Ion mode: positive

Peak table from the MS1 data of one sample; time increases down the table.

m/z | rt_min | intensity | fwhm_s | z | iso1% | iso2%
504.457 | 14.05 | 1.2e1 | 5 | - | - | -
577.561 | 14.05 | 1.0e1 | 6 | - | - | -
284.913 | 14.07 | 2.6e1 | 6 | - | - | -
223.059 | 14.07 | 1.6e1 | 3 | - | - | -
466.426 | 14.07 | 1.5e1 | 8 | - | - | -
371.103 | 14.08 | 3.4e1 | 5 | - | - | -
115.963 | 14.08 | 2.4e1 | 5 | - | - | -
538.532 | 14.08 | 1.9e1 | 4 | - | - | -
552.537 | 14.08 | 1.5e1 | 3 | - | - | -
223.989 | 14.09 | 6.3e1 | 25 | - | - | -
494.171 | 14.09 | 2.2e1 | 4 | - | - | -
429.095 | 14.09 | 1.7e1 | 3 | - | - | -
576.555 | 14.09 | 1.7e1 | 6 | - | - | -
489.112 | 14.09 | 1.3e1 | 5 | - | - | -
195.990 | 14.09 | 1.1e1 | 4 | - | - | -
550.527 | 14.10 | 1.5e1 | 4 | - | - | -
520.483 | 14.10 | 1.2e1 | 5 | - | - | -
144.982 | 14.11 | 2.6e1 | 7 | - | - | -
100.011 | 14.11 | 2.4e1 | 76 | - | - | -
494.821 | 14.12 | 1.4e1 | 5 | - | - | -
616.584 | 14.12 | 1.2e1 | 7 | - | - | -
158.962 | 14.13 | 2.5e1 | 3 | - | - | -
284.905 | 14.13 | 2.3e1 | 5 | - | - | -
438.380 | 14.13 | 1.3e1 | 5 | - | - | -
178.991 | 14.14 | 1.6e1 | 10 | - | - | -
508.468 | 14.14 | 1.6e1 | 4 | - | - | -
578.564 | 14.14 | 1.6e1 | 3 | - | - | -
440.416 | 14.14 | 1.1e1 | 10 | - | - | -
242.889 | 14.14 | 1.1e1 | 4 | - | - | -
141.982 | 14.15 | 5.9e1 | 5 | - | - | -
110.021 | 14.15 | 4.2e1 | 4 | - | - | -
279.236 | 14.15 | 4.0e1 | 3 | - | - | -
335.153 | 14.15 | 3.0e1 | 5 | - | - | -
594.585 | 14.15 | 1.4e1 | 7 | - | - | -
313.903 | 14.15 | 1.4e1 | 5 | - | - | -
280.235 | 14.15 | 1.1e1 | 5 | - | - | -
536.515 | 14.16 | 1.6e1 | 5 | - | - | -
454.437 | 14.16 | 1.3e1 | 5 | - | - | -
109.517 | 14.17 | 1.2e1 | 5 | - | - | -
115.966 | 14.18 | 3.6e1 | 21 | - | - | -
